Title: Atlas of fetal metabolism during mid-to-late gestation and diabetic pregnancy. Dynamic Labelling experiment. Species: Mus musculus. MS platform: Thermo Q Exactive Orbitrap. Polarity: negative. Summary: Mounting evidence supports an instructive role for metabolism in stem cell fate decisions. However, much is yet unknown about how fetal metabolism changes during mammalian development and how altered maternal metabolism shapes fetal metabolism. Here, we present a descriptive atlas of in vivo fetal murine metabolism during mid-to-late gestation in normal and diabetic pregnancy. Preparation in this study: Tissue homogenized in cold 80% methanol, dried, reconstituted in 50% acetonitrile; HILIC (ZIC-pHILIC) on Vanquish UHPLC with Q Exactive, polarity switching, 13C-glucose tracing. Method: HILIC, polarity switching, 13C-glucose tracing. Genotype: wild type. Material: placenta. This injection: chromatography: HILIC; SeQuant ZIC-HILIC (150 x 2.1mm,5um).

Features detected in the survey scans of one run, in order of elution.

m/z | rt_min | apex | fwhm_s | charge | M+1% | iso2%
368.3826 | 15.37 | 7.2e4 | 30 | 2 | 75 | -
348.3865 | 15.37 | 7.2e4 | 30 | 2 | 61 | -
386.8798 | 15.37 | 2.4e4 | 27 | - | - | -
608.7872 | 15.37 | 2.2e4 | 37 | - | - | -
747.7395 | 15.37 | 1.9e4 | 40 | - | - | -
449.8423 | 15.37 | 1.5e4 | 30 | - | - | -
858.7128 | 15.37 | 1.5e4 | 33 | - | - | -
652.7871 | 15.43 | 2.3e5 | 30 | 1 | 7 | -
758.7512 | 15.43 | 1.8e5 | 30 | - | - | -
970.6794 | 15.43 | 1.4e5 | 27 | 1 | 20 | -
864.7155 | 15.43 | 1.1e5 | 27 | - | - | -
401.3684 | 15.43 | 1.0e5 | 27 | - | - | -
453.8489 | 15.43 | 8.9e4 | 30 | - | - | -
613.2960 | 15.43 | 7.7e4 | 27 | - | - | -
696.7678 | 15.43 | 6.5e4 | 20 | - | - | -
560.3142 | 15.43 | 6.4e4 | 27 | 2 | 64 | -
595.8156 | 15.43 | 6.0e4 | 30 | - | - | -
580.3107 | 15.43 | 4.7e4 | 27 | - | - | -
873.7097 | 15.43 | 4.6e4 | 20 | - | - | -
803.0665 | 15.43 | 4.6e4 | 17 | - | - | -
314.8992 | 15.43 | 4.5e4 | 37 | - | - | -
103.4111 | 15.43 | 3.2e4 | 13 | - | - | -
790.0696 | 15.43 | 3.1e4 | 17 | - | - | -
914.6936 | 15.43 | 2.7e4 | 13 | - | - | -
661.4468 | 15.43 | 2.6e4 | 17 | 3 | 146 | -
70.3112 | 15.43 | 2.4e4 | 20 | - | - | -
73.9762 | 15.43 | 2.3e4 | 13 | - | - | -
125.0958 | 15.43 | 1.5e4 | 317 | - | - | -
208.0968 | 15.43 | 1.4e4 | 283 | - | - | -
860.0442 | 15.49 | 1.7e5 | 20 | - | - | -
873.3752 | 15.49 | 1.6e5 | 20 | - | - | -
838.0536 | 15.49 | 1.4e5 | 17 | - | - | -
895.3653 | 15.49 | 1.4e5 | 17 | - | - | -
950.6829 | 15.49 | 1.4e5 | 24 | - | - | -
789.4013 | 15.49 | 1.2e5 | 24 | - | - | -
944.0172 | 15.49 | 1.1e5 | 17 | - | - | -
732.0897 | 15.49 | 1.1e5 | 24 | - | - | -
754.0800 | 15.49 | 9.7e4 | 20 | - | - | -
683.4372 | 15.49 | 9.7e4 | 24 | - | - | -
666.2785 | 15.49 | 9.0e4 | 24 | 2 | 68 | -
767.4107 | 15.49 | 8.9e4 | 20 | - | - | -
719.2606 | 15.49 | 7.8e4 | 24 | 2 | 92 | -
743.2556 | 15.49 | 6.2e4 | 24 | - | - | -
878.2066 | 15.49 | 5.5e4 | 17 | 2 | 103 | -
931.0213 | 15.49 | 5.4e4 | 14 | - | - | -
825.2246 | 15.49 | 5.2e4 | 24 | - | - | -
860.3788 | 15.49 | 5.1e4 | 17 | 3 | 83 | -
979.6753 | 15.49 | 4.2e4 | 17 | - | - | -
869.2159 | 15.49 | 4.2e4 | 17 | - | - | -
984.1690 | 15.49 | 3.7e4 | 17 | - | - | -
922.1983 | 15.49 | 3.5e4 | 17 | - | - | -
732.4244 | 15.49 | 3.3e4 | 13 | - | - | -
975.1792 | 15.49 | 3.1e4 | 17 | - | - | -
719.0939 | 15.49 | 3.0e4 | 17 | 3 | 102 | -
874.0443 | 15.49 | 3.0e4 | 17 | - | - | -
760.7514 | 15.49 | 2.8e4 | 20 | - | - | -
909.3650 | 15.49 | 2.6e4 | 17 | - | - | -
894.6989 | 15.49 | 2.3e4 | 20 | - | - | -
637.2910 | 15.49 | 2.1e4 | 24 | - | - | -
211.9518 | 15.54 | 2.3e5 | 17 | - | - | -
449.8594 | 15.54 | 2.3e5 | 34 | - | - | -
253.9262 | 15.54 | 2.1e5 | 17 | - | - | -
202.9514 | 15.54 | 2.1e5 | 17 | - | - | -
246.9416 | 15.54 | 2.0e5 | 13 | - | - | -
272.9210 | 15.54 | 1.7e5 | 17 | - | - | -
383.8879 | 15.54 | 1.6e5 | 30 | - | - | -
908.7004 | 15.54 | 1.6e5 | 24 | - | - | -
489.8519 | 15.54 | 1.5e5 | 34 | - | - | -
187.9540 | 15.54 | 1.3e5 | 13 | - | - | -
802.7337 | 15.54 | 1.3e5 | 24 | - | - | -
293.9189 | 15.54 | 1.2e5 | 20 | - | - | -
983.6689 | 15.54 | 1.2e5 | 24 | - | - | -
555.8233 | 15.54 | 1.1e5 | 27 | - | - | -
82.9732 | 15.54 | 1.1e5 | 17 | - | - | -
359.8902 | 15.54 | 1.0e5 | 20 | - | - | -
326.9166 | 15.54 | 9.0e4 | 20 | - | - | -
256.9260 | 15.54 | 8.8e4 | 17 | - | - | -
686.2745 | 15.54 | 8.0e4 | 24 | 2 | 70 | -
74.9950 | 15.54 | 8.0e4 | 17 | - | - | -
190.9538 | 15.54 | 7.3e4 | 13 | - | - | -
124.0002 | 15.54 | 6.7e4 | 20 | - | - | -
898.2027 | 15.54 | 6.4e4 | 20 | 2 | 54 | -
792.2386 | 15.54 | 6.3e4 | 20 | 2 | 67 | -
931.1882 | 15.54 | 6.2e4 | 17 | 2 | 136 | -
134.9841 | 15.54 | 6.1e4 | 27 | - | - | -
227.9469 | 15.54 | 6.0e4 | 17 | - | - | -
816.2335 | 15.54 | 5.9e4 | 20 | - | - | -
399.8826 | 15.54 | 5.5e4 | 43 | - | - | -
266.9284 | 15.54 | 5.4e4 | 64 | - | - | -
690.2731 | 15.54 | 5.3e4 | 24 | - | - | -
204.9693 | 15.54 | 5.1e4 | 13 | - | - | -
895.6994 | 15.54 | 5.1e4 | 17 | - | - | -
100.0002 | 15.54 | 5.0e4 | 20 | - | - | -
200.9562 | 15.54 | 4.9e4 | 24 | - | - | -
845.2202 | 15.54 | 4.9e4 | 17 | 2 | 85 | -
163.9927 | 15.54 | 4.8e4 | 17 | - | - | -
91.6375 | 15.54 | 4.7e4 | 20 | - | - | -
199.9540 | 15.54 | 4.7e4 | 13 | - | - | -
648.1157 | 15.54 | 4.5e4 | 17 | - | - | -
296.9183 | 15.54 | 4.4e4 | 13 | - | - | -
220.9522 | 15.54 | 4.4e4 | 13 | - | - | -
255.9420 | 15.54 | 4.4e4 | 13 | - | - | -
270.9418 | 15.54 | 4.4e4 | 13 | - | - | -
392.8887 | 15.54 | 4.1e4 | 30 | - | - | -
362.8899 | 15.54 | 4.1e4 | 24 | - | - | -
182.9874 | 15.54 | 3.9e4 | 20 | - | - | -
955.1836 | 15.54 | 3.7e4 | 13 | - | - | -
240.9488 | 15.54 | 3.6e4 | 57 | - | - | -
951.1856 | 15.54 | 3.2e4 | 17 | - | - | -
302.9192 | 15.54 | 3.1e4 | 20 | - | - | -
966.3421 | 15.54 | 3.0e4 | 17 | - | - | -
81.9896 | 15.54 | 2.8e4 | 17 | - | - | -
720.7638 | 15.54 | 1.9e4 | 37 | - | - | -
526.8266 | 15.60 | 9.9e4 | 27 | - | - | -
633.2926 | 15.60 | 8.6e4 | 24 | - | - | -
966.0076 | 15.60 | 7.2e4 | 17 | - | - | -
739.2566 | 15.60 | 6.5e4 | 24 | 2 | 69 | -
710.2694 | 15.60 | 6.5e4 | 24 | - | - | -
902.2017 | 15.60 | 6.2e4 | 20 | - | - | -
772.2427 | 15.60 | 5.8e4 | 24 | 2 | 93 | -
767.7496 | 15.60 | 5.6e4 | 24 | - | - | -
789.7357 | 15.60 | 5.5e4 | 13 | - | - | -
796.2366 | 15.60 | 5.1e4 | 24 | - | - | -
763.2516 | 15.60 | 5.0e4 | 20 | - | - | -
701.7797 | 15.60 | 4.5e4 | 30 | - | - | -
838.3886 | 15.60 | 4.2e4 | 17 | 3 | 76 | -
825.0576 | 15.60 | 4.2e4 | 17 | - | - | -
754.4142 | 15.60 | 3.8e4 | 13 | - | - | -
90.9900 | 15.60 | 3.5e4 | 24 | - | - | -
147.9614 | 15.60 | 3.5e4 | 17 | - | - | -
465.8539 | 15.60 | 3.5e4 | 34 | - | - | -
131.9664 | 15.60 | 3.3e4 | 13 | - | - | -
149.9771 | 15.60 | 3.2e4 | 17 | - | - | -
803.4006 | 15.60 | 2.9e4 | 13 | - | - | -
468.8537 | 15.60 | 1.9e4 | 20 | - | - | -
408.8829 | 15.60 | 1.9e4 | 24 | - | - | -
914.0203 | 15.65 | 3.4e4 | 20 | - | - | -
936.0125 | 15.65 | 3.3e4 | 24 | - | - | -
100.9807 | 15.65 | 2.8e4 | 24 | - | - | -
808.0572 | 15.65 | 2.1e4 | 24 | - | - | -
108.0204 | 15.65 | 1.6e4 | 556 | - | - | -
136.9415 | 15.65 | 1.2e4 | 24 | - | - | -
228.0689 | 15.65 | 1.1e4 | 21 | - | - | -
408.8533 | 15.71 | 2.4e5 | 10 | - | - | -
640.7778 | 15.71 | 1.9e5 | 10 | - | - | -
946.6603 | 15.71 | 1.8e5 | 10 | - | - | -
375.8676 | 15.71 | 1.5e5 | 10 | - | - | -
587.7955 | 15.71 | 1.4e5 | 10 | - | - | -
562.7968 | 15.71 | 1.3e5 | 10 | - | - | -
178.9328 | 15.77 | 2.4e5 | 14 | - | - | -
293.8980 | 15.77 | 1.6e5 | 11 | - | - | -
359.8693 | 15.77 | 1.6e5 | 11 | - | - | -
206.9103 | 15.77 | 6.6e4 | 17 | - | - | -
222.9228 | 15.77 | 2.9e4 | 14 | - | - | -
152.0703 | 15.77 | 1.3e4 | 21 | - | - | -
520.7285 | 15.83 | 1.4e5 | 17 | - | - | -
269.8794 | 15.83 | 1.3e5 | 10 | - | - | -
325.8457 | 15.83 | 9.0e4 | 10 | - | - | -
158.9488 | 15.83 | 2.0e4 | 31 | - | - | -
207.1380 | 15.83 | 2.0e4 | 303 | - | - | -
200.9408 | 15.88 | 1.7e5 | 27 | - | - | -
620.6460 | 15.88 | 6.3e4 | 24 | - | - | -
878.4962 | 15.88 | 4.9e4 | 10 | - | - | -
880.4968 | 15.88 | 3.3e4 | 24 | - | - | -
285.8533 | 15.94 | 2.1e5 | 31 | - | - | -
498.7082 | 15.94 | 1.4e5 | 27 | - | - | -
552.6762 | 15.94 | 1.3e5 | 24 | - | - | -
416.7626 | 15.94 | 1.3e5 | 27 | - | - | -
341.8194 | 15.94 | 1.0e5 | 27 | - | - | -
596.6662 | 15.94 | 9.6e4 | 24 | - | - | -
423.7651 | 15.94 | 9.3e4 | 27 | - | - | -
554.6741 | 15.94 | 7.2e4 | 24 | - | - | -
479.7311 | 15.94 | 6.7e4 | 24 | - | - | -
140.9382 | 15.94 | 6.5e4 | 27 | - | - | -
161.9561 | 15.94 | 5.2e4 | 27 | - | - | -
828.5007 | 15.94 | 3.2e4 | 17 | - | - | -
425.7630 | 15.94 | 3.2e4 | 24 | - | - | -
420.7988 | 15.94 | 2.9e4 | 24 | - | - | -
160.9546 | 15.94 | 2.8e4 | 20 | - | - | -
460.7525 | 15.94 | 2.4e4 | 24 | - | - | -
159.0051 | 15.94 | 2.4e4 | 17 | - | - | -
184.9282 | 15.94 | 2.1e4 | 24 | - | - | -
105.9346 | 15.94 | 1.8e4 | 71 | - | - | -
196.9049 | 15.94 | 1.8e4 | 20 | - | - | -
141.9723 | 16.00 | 2.4e5 | 20 | - | - | -
474.7281 | 16.00 | 2.2e5 | 17 | - | - | -
298.8607 | 16.00 | 2.0e5 | 14 | - | - | -
97.9824 | 16.00 | 1.9e5 | 20 | - | - | -
210.8808 | 16.00 | 1.8e5 | 14 | - | - | -
650.5955 | 16.00 | 1.7e5 | 17 | - | - | -
74.9664 | 16.00 | 1.7e5 | 20 | - | - | -
568.6499 | 16.00 | 1.7e5 | 17 | - | - | -
240.8566 | 16.00 | 1.7e5 | 14 | - | - | -
436.7725 | 16.00 | 1.7e5 | 17 | - | - | -
634.6215 | 16.00 | 1.6e5 | 24 | 1 | 19 | 54
612.6397 | 16.00 | 1.5e5 | 17 | - | - | -
119.0002 | 16.00 | 1.5e5 | 20 | - | - | -
303.8252 | 16.00 | 1.4e5 | 17 | - | - | -
652.5936 | 16.00 | 1.1e5 | 17 | - | - | -
439.7388 | 16.00 | 1.1e5 | 17 | - | - | -
